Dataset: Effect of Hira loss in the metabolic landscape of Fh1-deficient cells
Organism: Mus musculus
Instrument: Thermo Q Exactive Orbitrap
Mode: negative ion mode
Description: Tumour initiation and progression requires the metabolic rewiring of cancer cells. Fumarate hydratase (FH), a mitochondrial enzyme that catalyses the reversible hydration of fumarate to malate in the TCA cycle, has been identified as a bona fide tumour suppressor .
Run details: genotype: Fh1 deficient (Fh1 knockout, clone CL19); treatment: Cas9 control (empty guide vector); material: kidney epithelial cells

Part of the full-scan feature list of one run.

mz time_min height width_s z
363.861 16.96 1.8e6 6 -
644.746 16.96 1.6e6 6 -
578.774 16.96 1.4e6 6 -
383.857 16.96 1.3e6 6 1
424.830 16.96 1.1e6 6 1
269.902 16.96 9.6e5 9 -
244.906 16.98 2.6e7 9 1
432.817 16.98 5.5e6 8 1
472.810 16.98 2.7e6 7 1
288.896 16.98 2.5e6 9 -
538.782 16.98 2.3e6 7 -
222.924 16.98 1.5e6 9 -
516.799 16.98 9.3e5 7 -
204.914 17.00 3.0e7 10 1
178.934 17.00 1.2e7 10 1
366.845 17.00 5.7e6 8 1
200.942 17.00 4.3e6 13 -
72.969 17.00 3.8e6 3 -
554.755 17.00 1.1e6 7 -
138.942 17.02 1.1e7 10 1
182.932 17.02 9.7e6 12 1
326.852 17.02 8.2e6 8 1
448.791 17.02 2.7e6 7 1
156.952 17.02 2.2e6 13 -
304.870 17.02 2.1e6 8 -
488.784 17.02 1.1e6 8 -
220.888 17.04 1.7e7 10 1
260.880 17.04 1.2e7 8 1
342.826 17.04 3.6e6 8 1
382.819 17.04 2.7e6 7 1
464.765 17.04 1.2e6 7 -
194.908 17.04 1.1e6 8 -
116.960 17.06 1.5e7 14 1
95.986 17.06 8.3e6 13 -
160.950 17.06 5.9e6 13 1
139.976 17.06 5.3e6 13 -
276.854 17.06 3.2e6 9 1
198.906 17.06 2.7e6 10 1
154.916 17.06 2.0e6 10 -
320.844 17.06 1.3e6 8 -
236.862 17.08 3.3e6 9 1
80.012 17.08 2.0e6 9 -
101.061 17.14 2.0e6 24 -
96.970 17.17 1.7e6 7 -
101.061 17.19 2.1e6 20 -
93.035 17.21 1.0e6 14 -
94.981 17.25 4.4e6 19 -
94.981 17.29 4.0e6 6 -
87.045 17.29 9.7e5 295 -
96.970 17.43 2.0e6 18 -
94.981 17.59 4.6e6 21 -
100.986 17.59 1.3e6 7 -
93.035 17.65 9.8e5 15 -
101.061 17.71 2.0e6 18 -
96.970 17.71 2.0e6 30 -
101.061 17.84 2.0e6 5 -
94.981 18.00 4.5e6 24 -
101.061 18.06 1.9e6 11 -
172.958 18.14 2.4e6 137 -
94.981 18.24 4.3e6 14 -
93.035 18.30 9.6e5 13 -
170.997 18.34 9.6e5 163 -
93.035 18.40 9.3e5 7 -
101.061 18.42 2.0e6 20 -
101.061 18.51 2.0e6 20 -
94.981 18.59 4.2e6 17 -
96.970 18.65 1.8e6 11 -
93.035 18.69 9.5e5 15 -
93.035 18.77 9.4e5 5 -
96.970 18.81 1.8e6 24 -
101.061 18.91 2.0e6 25 -
94.981 18.97 4.0e6 9 -
139.007 19.06 9.7e5 13 -
93.035 19.18 9.5e5 18 -
94.981 19.20 4.0e6 43 -
96.970 19.20 1.7e6 60 -
101.061 19.32 2.0e6 9 -
93.035 19.34 9.4e5 21 -
101.061 19.52 1.9e6 12 -
191.020 19.52 1.6e6 89 -
101.061 19.64 2.0e6 6 -
101.061 19.75 1.9e6 8 -
93.035 19.89 9.4e5 36 -
101.061 19.91 1.9e6 8 -
101.061 19.97 2.0e6 8 -
94.993 19.97 1.0e6 44 -
101.061 20.11 1.8e6 5 -
96.970 20.13 1.3e6 13 -
169.099 20.23 4.7e6 47 1
94.981 20.31 3.0e6 12 -
96.970 20.52 1.3e6 25 -
94.981 20.54 3.8e6 18 -
139.007 20.58 1.3e6 13 -
101.061 20.62 1.9e6 7 -
93.035 20.62 9.5e5 19 -
194.906 20.66 1.1e6 40 -
93.035 20.74 9.3e5 6 -
101.061 20.86 1.9e6 11 -
139.007 20.86 1.4e6 17 -
139.007 20.92 1.4e6 65 -
101.061 20.96 2.0e6 8 -
101.061 21.07 2.1e6 5 -
101.061 21.15 2.1e6 15 -
94.981 21.23 3.7e6 51 -
157.124 21.35 1.9e6 358 -
171.139 21.35 1.3e6 73 -
101.061 21.45 2.1e6 7 -
101.061 21.51 2.1e6 5 -
93.035 21.60 1.1e6 54 -
101.061 21.66 2.3e6 13 -
93.035 21.84 1.1e6 17 -
94.981 22.00 2.9e6 100 -
101.061 22.02 2.2e6 17 -
93.035 22.04 1.1e6 7 -
101.061 22.08 2.2e6 5 -
139.007 22.10 1.0e6 14 -
87.045 22.16 1.0e6 93 -
93.035 22.33 1.0e6 20 -
101.061 22.57 2.3e6 11 -
101.061 22.69 2.2e6 8 -
101.061 22.83 2.3e6 5 -
93.035 22.88 1.1e6 18 -
101.061 23.00 2.2e6 12 -
139.007 23.00 1.0e6 30 -
101.061 23.12 2.3e6 6 -
101.061 23.40 2.3e6 26 -
93.035 23.40 1.1e6 21 -
87.045 23.44 1.0e6 34 -
101.061 23.63 2.2e6 7 -
94.981 23.71 2.3e6 29 -
101.061 23.81 2.3e6 21 -
101.061 24.12 2.2e6 6 -
139.007 24.36 1.1e6 57 -
101.061 24.40 2.3e6 8 -
139.007 24.44 1.1e6 18 -
94.981 24.50 2.3e6 42 1
129.092 24.65 1.0e6 307 -
